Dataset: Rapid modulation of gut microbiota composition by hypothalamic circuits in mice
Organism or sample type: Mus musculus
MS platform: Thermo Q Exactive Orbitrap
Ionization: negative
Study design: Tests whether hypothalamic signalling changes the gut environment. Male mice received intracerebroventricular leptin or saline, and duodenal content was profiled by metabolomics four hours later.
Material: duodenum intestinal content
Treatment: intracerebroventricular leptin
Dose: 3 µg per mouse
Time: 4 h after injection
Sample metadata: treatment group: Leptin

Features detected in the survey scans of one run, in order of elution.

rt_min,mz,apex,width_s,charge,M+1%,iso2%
2.60,140.0366,7.0e4,101,-,-,-
2.60,220.9630,6.6e4,19,-,-,-
2.60,138.9720,6.2e4,49,-,-,-
2.60,235.0649,5.9e4,29,-,-,-
2.65,390.1595,8.1e5,23,-,-,-
2.65,352.1225,6.6e5,19,1,22,-
2.65,154.9855,6.0e5,16,-,-,-
2.65,250.0682,6.0e5,10,-,-,-
2.65,647.3455,4.6e5,13,1,40,-
2.65,513.2524,4.5e5,23,-,-,-
2.65,274.0866,3.8e5,16,-,-,-
2.65,727.5305,3.5e5,23,-,-,-
2.65,342.1674,3.2e5,13,-,-,-
2.65,362.1645,3.0e5,26,-,-,-
2.65,556.2959,2.8e5,13,-,-,-
2.65,386.1934,2.5e5,23,-,-,-
2.65,298.1776,2.3e5,10,-,-,-
2.65,492.2966,2.2e5,13,-,-,-
2.65,82.9465,1.6e5,23,-,-,-
2.65,124.0716,1.5e5,23,-,-,-
2.65,803.5264,1.5e5,16,-,-,-
2.65,579.3905,1.3e5,13,-,-,-
2.65,163.0413,1.2e5,10,-,-,-
2.65,311.1686,1.2e5,23,-,-,-
2.65,303.0833,1.1e5,61,-,-,-
2.65,137.0369,1.1e5,19,-,-,-
2.65,116.9085,1.1e5,33,-,-,-
2.65,609.3663,1.0e5,16,-,-,-
2.65,408.2070,6.3e4,26,-,-,-
2.65,125.0006,5.1e4,36,-,-,-
2.65,286.0414,4.7e4,32,-,-,-
2.71,246.9920,4.7e5,16,-,-,-
2.71,182.9979,2.9e5,82,-,-,-
2.71,193.0512,2.6e5,16,-,-,-
2.71,431.1930,1.6e5,23,-,-,-
2.71,244.0464,1.4e5,16,-,-,-
2.71,140.0115,6.8e4,105,-,-,-
2.76,419.2290,5.9e5,26,1,22,-
2.76,182.9829,3.8e5,49,-,-,-
2.76,308.0986,2.4e5,13,-,-,-
2.76,122.0010,4.5e4,39,-,-,-
2.76,152.0000,3.6e4,26,-,-,-
2.81,190.0728,5.4e5,13,-,-,-
2.81,134.0506,5.1e5,16,-,-,-
2.81,138.0572,3.5e5,13,-,-,-
2.81,135.0326,3.2e5,46,-,-,-
2.81,699.4992,3.2e5,23,1,44,-
2.81,414.1999,3.0e5,13,-,-,-
2.81,472.2550,2.3e5,13,-,-,-
2.81,314.1723,1.8e5,19,-,-,-
2.81,344.1830,1.8e5,29,-,-,-
2.81,128.0417,1.6e5,13,-,-,-
2.81,244.0287,1.6e5,16,-,-,-
2.81,174.0417,1.2e5,13,-,-,-
2.81,507.2238,1.2e5,26,-,-,-
2.81,166.0100,1.1e5,13,-,-,-
2.81,179.0031,1.0e5,26,-,-,-
2.81,129.0335,8.7e4,23,-,-,-
2.81,239.9976,6.1e4,13,-,-,-
2.81,109.0420,4.0e4,26,-,-,-
2.87,160.0515,8.9e5,16,-,-,-
2.87,215.1041,8.0e5,13,-,-,-
2.87,261.0072,7.3e5,13,-,-,-
2.87,160.0361,5.4e5,16,-,-,-
2.87,162.0488,5.2e5,13,-,-,-
2.87,443.1922,4.4e5,13,1,24,-
2.87,289.0863,4.4e5,13,-,-,-
2.87,164.0131,4.2e5,16,-,-,-
2.87,196.0211,3.5e5,10,-,-,-
2.87,276.0546,2.8e5,16,-,-,-
2.87,159.9907,2.3e5,13,-,-,-
2.87,429.1770,2.1e5,26,1,20,-
2.87,318.1020,2.1e5,16,-,-,-
2.87,91.9911,1.9e5,16,-,-,-
2.87,191.0319,1.5e5,13,-,-,-
2.87,250.0754,1.4e5,13,-,-,-
2.87,100.9346,1.4e5,62,-,-,-
2.87,366.0870,1.3e5,13,-,-,-
2.87,380.1754,1.2e5,13,-,-,-
2.87,322.1334,1.1e5,13,-,-,-
2.87,392.1025,1.1e5,13,-,-,-
2.87,409.0605,9.7e4,26,-,-,-
2.87,254.0491,9.4e4,13,-,-,-
2.87,259.9688,9.0e4,10,-,-,-
2.87,352.1076,7.6e4,19,-,-,-
2.87,426.2359,6.8e4,13,-,-,-
2.87,509.2393,6.7e4,55,-,-,-
2.92,320.1173,5.1e5,16,1,13,-
2.92,509.2753,5.0e5,13,1,29,-
2.92,336.1488,4.1e5,16,-,-,-
2.92,325.1021,4.0e5,13,-,-,-
2.92,161.0417,3.5e5,13,-,-,-
2.92,210.0569,3.5e5,13,-,-,-
2.92,251.0596,3.2e5,16,-,-,-
2.92,405.2131,3.1e5,13,-,-,-
2.92,401.1819,2.9e5,13,-,-,-
2.92,348.0470,2.2e5,13,-,-,-
2.92,501.2867,2.2e5,16,-,-,-
2.92,429.2130,2.2e5,13,-,-,-
2.92,455.2507,2.1e5,19,-,-,-
2.92,390.1232,1.1e5,23,-,-,-
2.92,288.0184,9.8e4,13,-,-,-
2.92,487.2372,9.3e4,16,-,-,-
2.92,89.0281,9.0e4,23,-,-,-
2.92,160.0975,8.0e4,16,-,-,-
2.92,325.0870,5.9e4,19,-,-,-
2.92,335.0235,4.9e4,16,-,-,-
2.92,88.0045,4.8e4,23,-,-,-
2.92,100.0049,4.7e4,19,-,-,-
2.92,187.0983,4.4e4,32,-,-,-
2.97,273.1090,2.3e5,13,-,-,-
2.97,234.0444,1.8e5,16,-,-,-
2.97,358.1987,1.2e5,10,-,-,-
2.97,167.0195,8.5e4,16,-,-,-
3.03,135.0328,3.3e5,20,-,-,-
3.03,556.2962,2.8e5,29,1,38,-
3.03,647.3447,2.6e5,13,-,-,-
3.03,159.0311,2.4e5,10,-,-,-
3.03,267.0752,2.1e5,13,-,-,-
3.03,441.1765,2.0e5,13,-,-,-
3.03,755.5256,9.0e4,16,-,-,-
3.03,162.0572,7.6e4,19,-,-,-
3.03,182.9227,6.4e4,150,-,-,-
3.03,197.9906,6.2e4,13,-,-,-
3.03,479.1927,5.8e4,13,-,-,-
3.03,757.5420,5.6e4,16,-,-,-
3.08,343.0819,7.9e5,13,-,-,-
3.08,182.9978,2.7e5,29,-,-,-
3.08,193.0361,2.7e5,13,-,-,-
3.08,367.0460,1.0e5,16,-,-,-
3.08,229.0099,7.1e4,32,-,-,-
3.08,133.9930,6.9e4,13,-,-,-
3.08,317.0187,4.6e4,13,-,-,-
3.14,303.0027,2.1e5,16,-,-,-
3.14,624.2534,2.0e5,16,-,-,-
3.14,433.2081,5.6e4,13,-,-,-
3.25,224.8039,6.7e5,13,-,-,-
3.25,111.9765,3.7e5,19,-,-,-
3.25,79.9573,3.2e5,19,-,-,-
3.25,373.1737,1.2e5,16,-,-,-
3.30,261.0073,5.8e5,19,-,-,-
3.30,128.3213,3.3e5,13,-,-,-
3.30,245.0127,2.9e5,13,-,-,-
3.30,134.8959,2.3e5,16,-,-,-
3.30,555.3009,1.9e5,10,-,-,-
3.30,332.1174,1.3e5,13,-,-,-
3.30,136.9925,7.5e4,23,-,-,-
3.30,194.0137,7.5e4,16,-,-,-
3.30,174.0240,6.6e4,23,-,-,-
3.35,103.0047,9.2e5,19,-,-,-
3.35,501.2874,8.6e5,13,-,-,-
3.35,494.2578,5.8e5,13,-,-,-
3.35,194.0464,4.9e5,10,-,-,-
3.35,364.1800,4.6e5,10,-,-,-
3.35,334.1330,4.2e5,13,-,-,-
3.35,308.1175,3.9e5,13,-,-,-
3.35,245.9842,3.8e5,13,-,-,-
3.35,275.0228,3.4e5,10,-,-,-
3.35,216.9815,3.4e5,13,-,-,-
3.35,133.0154,3.0e5,19,-,-,-
3.35,124.5755,2.9e5,13,-,-,-
3.35,296.9815,2.8e5,13,-,-,-
3.35,508.3283,2.7e5,16,-,-,-
3.35,404.1749,2.3e5,10,-,-,-
3.35,526.2467,2.3e5,10,-,-,-
3.35,362.1642,2.3e5,10,-,-,-
3.35,294.1013,2.3e5,13,-,-,-
3.35,512.5766,2.2e5,13,-,-,-
3.35,179.0392,2.2e5,16,-,-,-
3.35,122.9771,2.1e5,16,-,-,-
3.35,543.2623,2.0e5,10,-,-,-
3.35,242.0133,1.9e5,13,-,-,-
3.35,390.1595,1.6e5,13,-,-,-
3.35,556.3307,1.5e5,10,-,-,-
3.35,155.8753,1.1e5,29,-,-,-
3.35,116.9084,1.1e5,23,-,-,-
3.35,360.1490,1.0e5,19,-,-,-
3.35,445.2098,1.0e5,36,-,-,-
3.35,72.9932,9.5e4,23,-,-,-
3.35,88.9886,9.0e4,13,-,-,-
3.35,325.1847,9.0e4,26,-,-,-
3.35,138.9718,7.2e4,32,-,-,-
3.35,84.9436,6.4e4,23,-,-,-
3.35,392.1746,6.3e4,52,-,-,-
3.35,131.0726,6.1e4,88,-,-,-
3.35,158.9921,5.5e4,52,-,-,-
3.41,214.0186,5.3e5,10,-,-,-
3.41,695.4682,4.5e5,26,1,51,-
3.41,723.4991,4.3e5,26,1,34,15
3.41,262.0679,3.3e5,16,-,-,-
3.41,224.0240,3.2e5,13,-,-,-
3.41,235.0494,2.8e5,16,-,-,-
3.41,406.1545,2.3e5,23,-,-,-
3.41,164.9873,1.8e5,10,-,-,-
3.41,510.2881,1.8e5,16,-,-,-
3.41,698.3722,1.5e5,10,-,-,-
3.41,183.0052,1.4e5,68,-,-,-
3.41,159.0310,1.3e5,23,-,-,-
3.41,719.4669,1.1e5,23,-,-,-
3.41,127.0162,7.6e4,26,-,-,-
